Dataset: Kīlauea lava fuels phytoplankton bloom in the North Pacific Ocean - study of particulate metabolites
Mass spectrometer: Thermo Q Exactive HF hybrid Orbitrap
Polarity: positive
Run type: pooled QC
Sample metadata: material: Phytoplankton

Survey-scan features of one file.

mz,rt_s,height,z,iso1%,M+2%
199.9880,258,1.3e6,-,-,-
144.9821,259,5.6e7,1,4,45
121.9664,259,2.1e6,1,2,47
103.9559,259,1.4e6,1,3,39
199.9880,262,1.3e6,-,-,-
95.0496,262,9.8e5,-,-,-
567.3743,267,1.1e6,1,35,7
95.0496,267,8.9e5,-,-,-
95.0496,270,1.1e6,-,-,-
199.9880,272,1.3e6,-,-,-
95.0496,278,9.4e5,-,-,-
181.1019,298,8.6e6,1,17,2
134.0903,298,2.0e6,1,9,6
135.0966,298,1.4e6,1,13,-
133.0841,298,1.1e6,1,8,15
171.5679,298,1.1e6,2,11,-
151.0547,298,1.1e6,2,12,-
182.1055,298,9.1e5,1,17,-
180.0958,298,9.7e5,-,-,-
143.0396,326,1.8e6,-,-,-
199.9879,347,1.2e6,-,-,-
199.9880,369,1.1e6,-,-,-
200.1466,377,1.3e6,-,-,-
97.9918,378,3.9e6,-,-,-
199.9880,400,1.0e6,-,-,-
199.9880,402,1.0e6,-,-,-
199.9880,406,9.8e5,-,-,-
94.0456,434,1.9e6,-,-,-
145.0352,435,2.8e6,-,-,-
167.0128,435,8.4e6,-,-,-
154.9902,437,4.9e6,-,-,-
164.0669,441,1.5e6,-,-,-
199.9880,450,9.1e5,1,6,-
246.2429,459,2.4e6,-,-,-
188.0618,466,2.3e6,2,17,-
255.1591,476,1.3e6,1,15,-
226.1801,478,3.3e6,1,14,-
244.1908,478,2.8e6,1,13,-
123.0405,484,1.3e6,-,-,-
182.1360,494,1.4e6,-,-,-
123.0405,494,1.2e6,-,-,-
102.5359,498,2.0e6,-,-,-
123.0405,501,1.2e6,-,-,-
173.0302,509,1.4e6,-,-,-
102.0342,512,2.2e7,-,-,-
311.1853,517,1.9e6,1,17,-
274.2741,533,1.1e6,1,19,-
194.1177,537,1.4e6,-,-,-
314.1850,539,1.4e6,1,22,5
139.0179,540,1.1e7,-,-,-
110.0204,541,7.6e6,1,0,-
274.2738,544,6.0e7,1,18,1
111.0394,544,4.8e6,-,-,-
208.0394,544,3.0e6,-,-,-
123.0405,545,9.2e5,-,-,-
180.0444,545,2.5e6,1,7,-
230.2478,546,2.4e6,1,15,1
290.2690,555,1.4e6,1,14,-
272.2584,561,9.2e5,1,15,-
149.0233,605,9.1e5,1,9,-
302.3053,609,3.2e6,1,19,1
196.0169,612,9.0e5,-,-,-
277.1799,615,1.3e6,1,19,-
123.0490,648,1.7e6,-,-,-
122.5473,657,1.5e7,-,-,-
313.1434,658,2.6e6,1,21,2
149.0233,658,1.5e6,1,8,-
270.2792,703,1.4e6,1,18,2
425.2874,715,1.5e6,1,23,3
213.9830,739,9.0e5,-,-,-
198.0106,778,2.2e6,-,-,-
338.3418,786,9.1e5,1,23,-
118.0654,848,7.1e6,1,9,-
171.1492,848,1.1e6,1,9,-
537.5358,866,1.7e6,1,38,7
565.5671,888,1.4e6,1,36,8
663.4541,895,1.3e6,1,43,11
145.9855,1077,1.1e6,1,3,45
